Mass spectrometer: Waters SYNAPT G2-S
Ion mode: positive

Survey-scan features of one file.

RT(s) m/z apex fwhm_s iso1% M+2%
869 814.591 6.5e2 39 56 -
870 820.725 1.4e3 26 66 -
870 795.714 7.6e2 18 - -
870 792.659 7.6e2 8 - -
870 806.709 7.5e2 20 - -
870 787.666 7.1e2 11 - -
871 822.741 1.7e3 28 - -
871 848.756 1.4e3 24 - -
871 815.642 1.0e3 20 - -
871 537.479 6.2e2 19 - -
871 832.679 6.1e2 18 40 -
873 522.589 2.2e3 33 46 15
873 803.637 9.4e2 21 - -
873 825.761 7.7e2 32 - -
873 813.624 6.5e2 21 - -
874 843.669 1.5e3 31 64 -
874 829.654 1.1e3 28 - -
874 794.715 9.7e2 14 - -
874 834.740 9.4e2 23 - -
875 831.668 1.4e3 19 - -
875 817.654 1.2e3 32 68 -
875 841.653 8.9e2 22 - -
875 811.745 8.5e2 23 39 -
875 797.734 8.3e2 11 32 -
875 809.729 8.2e2 29 - -
875 400.978 7.9e2 49 - -
875 551.493 7.5e2 16 - -
875 489.047 6.9e2 38 - -
875 523.464 6.7e2 17 37 -
875 827.688 6.5e2 6 57 -
875 799.666 6.0e2 9 - -
875 838.770 5.9e2 24 - -
876 836.757 1.2e3 9 - -
877 823.745 1.0e3 24 - -
877 827.699 7.4e2 24 - -
877 846.689 7.0e2 27 42 -
877 373.066 6.3e2 61 - -
878 666.575 2.5e3 79 - -
878 824.756 1.6e3 32 - -
878 820.729 9.5e2 8 - -
879 551.497 8.9e2 11 - -
879 837.755 7.4e2 17 - -
879 829.710 6.7e2 30 - -
880 810.740 1.5e3 26 - -
881 818.658 7.0e2 12 - -
882 845.685 1.3e3 42 - -
882 831.672 1.1e3 15 65 -
882 667.579 7.1e2 38 - -
883 551.623 7.0e3 41 24 -
883 707.583 7.4e2 27 - -
883 705.603 6.3e2 27 - -
884 402.404 9.1e2 8 - -
884 838.779 6.4e2 15 - -
886 550.620 1.8e4 42 - -
886 651.556 1.0e3 27 - -
886 815.695 7.1e2 29 - -
887 665.572 4.6e3 201 - -
887 691.587 1.9e3 96 50 25
887 681.566 1.1e3 53 - -
889 814.599 8.1e2 8 52 -
890 339.369 1.4e3 51 - -
890 779.142 6.0e2 9 - -
891 194.076 2.0e3 119 - -
891 578.649 6.8e2 38 - -
892 692.591 1.1e3 70 - -
896 149.024 1.8e3 103 - -
896 792.659 8.2e2 39 - -
896 530.520 6.9e2 21 - -
896 355.363 6.2e2 40 - -
897 283.084 1.0e3 29 - -
901 796.733 6.0e2 12 - -
902 530.524 8.5e2 6 38 -
905 402.406 7.1e2 26 - -
905 420.235 6.1e2 35 - -
907 335.336 7.2e2 20 - -
910 779.138 7.2e2 44 - -
910 504.098 6.6e2 10 - -
912 294.168 6.8e2 16 - -
913 542.556 6.1e2 23 - -
914 322.343 6.0e2 22 - -
915 416.031 7.8e2 94 - -
917 155.068 6.2e2 130 - -
922 265.112 1.0e4 151 - -
923 278.097 1.3e3 136 - -
924 150.110 2.3e3 224 - -
924 418.238 8.1e2 37 38 -
925 226.177 2.1e3 145 20 -
925 185.078 8.0e2 40 - -
926 295.124 1.6e3 161 - -
927 312.358 5.9e2 20 - -
928 530.521 8.3e2 91 - -
930 689.189 9.6e2 122 - -
930 240.228 7.5e2 12 - -
931 376.352 6.4e2 19 - -
932 837.235 8.3e2 10 - -
932 512.409 6.0e2 19 - -
934 781.137 6.6e2 6 50 -
937 539.155 7.0e2 12 - -
938 763.203 9.1e2 16 - -
940 792.662 7.8e2 16 - -
948 401.211 1.0e3 132 - -
948 707.122 6.1e2 41 - -
955 194.151 1.1e3 167 - -
955 336.148 8.3e2 16 - -
956 366.404 7.3e2 12 - -
957 326.373 1.4e3 161 - -
958 266.115 1.7e3 90 - -
959 331.056 2.0e3 108 - -
959 224.088 7.7e2 64 - -
959 800.236 7.2e2 20 - -
960 836.226 2.3e3 138 - -
960 538.155 1.7e3 200 - -
960 269.300 1.1e3 57 - -
960 460.472 9.7e2 16 - -
960 351.112 6.3e2 15 - -
960 344.109 6.0e2 29 - -
962 707.118 6.8e2 15 - -
962 212.234 6.0e2 102 - -
963 402.403 1.0e3 30 - -
963 171.147 5.9e2 30 - -
964 537.158 3.0e3 218 - -
964 614.172 1.4e3 97 39 -
964 357.065 6.3e2 8 - -
966 312.151 2.1e3 175 - -
966 209.151 1.2e3 75 20 -
966 708.119 6.0e2 6 - -
967 681.567 1.1e3 47 - -
967 127.073 1.0e3 30 - -
967 303.062 8.4e2 74 - -
967 132.100 7.9e2 119 - -
967 799.230 6.6e2 9 - -
967 472.444 6.5e2 36 - -
968 423.192 2.1e3 178 - -
968 403.095 1.2e3 23 - -
968 814.590 6.5e2 15 - -
973 536.157 4.4e3 234 - -
973 516.533 1.1e3 127 - -
973 528.507 9.0e2 29 - -
973 240.229 7.4e2 50 - -
975 334.132 2.0e3 157 - -
976 230.245 1.3e3 137 - -
976 269.301 7.7e2 8 - -
976 707.125 7.4e2 5 - -
976 133.062 6.1e2 9 - -
978 283.084 1.1e3 76 18 -
978 346.127 9.7e2 55 - -
978 361.066 6.2e2 41 - -
979 403.102 7.1e2 15 - -
979 163.073 6.9e2 36 - -
980 182.188 1.4e3 93 - -
980 258.276 8.2e2 76 - -
980 154.084 7.1e2 68 - -
980 404.091 6.2e2 28 - -
981 687.191 5.2e3 266 - -
981 763.209 1.1e3 58 - -
982 180.099 7.4e2 34 - -
983 169.131 1.3e3 173 - -
986 342.013 6.5e2 48 - -
988 133.062 7.5e2 5 - -
990 181.167 6.4e2 70 - -
996 209.170 6.6e2 33 - -
997 801.241 6.2e2 8 - -
998 612.173 7.3e3 236 - -
998 688.190 2.6e3 194 - -
999 404.092 6.8e2 30 - -
1000 474.460 6.3e2 117 - -
1002 361.066 8.8e2 33 - -
1003 279.090 1.1e3 94 - -
1003 692.590 8.0e2 23 41 -
1003 318.072 7.3e2 45 - -
1003 519.130 6.5e2 14 - -
1004 346.067 1.3e3 69 - -
1005 281.086 1.0e4 188 - -
1005 247.037 8.7e2 127 - -
1006 226.104 2.3e3 166 - -
1006 403.096 1.2e3 67 - -
1006 707.119 7.9e2 32 - -
1006 707.583 6.3e2 33 - -
1007 792.659 6.1e2 9 43 -
1008 282.089 1.7e3 152 - -
1008 124.085 1.0e3 82 - -
1009 614.172 1.4e3 100 - -
1009 681.567 1.0e3 46 - -
1009 376.094 7.6e2 55 - -
1009 407.182 6.5e2 12 - -
1010 611.175 9.6e3 235 - -
1010 352.121 2.2e3 131 - -
1010 446.126 9.3e2 7 - -
1010 346.127 7.5e2 34 - -
1010 416.032 6.5e2 23 - -
1011 613.173 3.1e3 219 43 -
1011 305.041 1.2e3 45 - -
1011 800.235 1.1e3 31 - -
1011 365.105 6.7e2 25 - -
1012 539.156 7.1e2 13 - -
1013 350.106 5.1e3 137 21 -
1015 326.961 8.2e2 80 - -
1015 332.058 7.1e2 16 - -
1015 377.091 6.7e2 16 - -
1016 416.030 6.4e2 40 - -
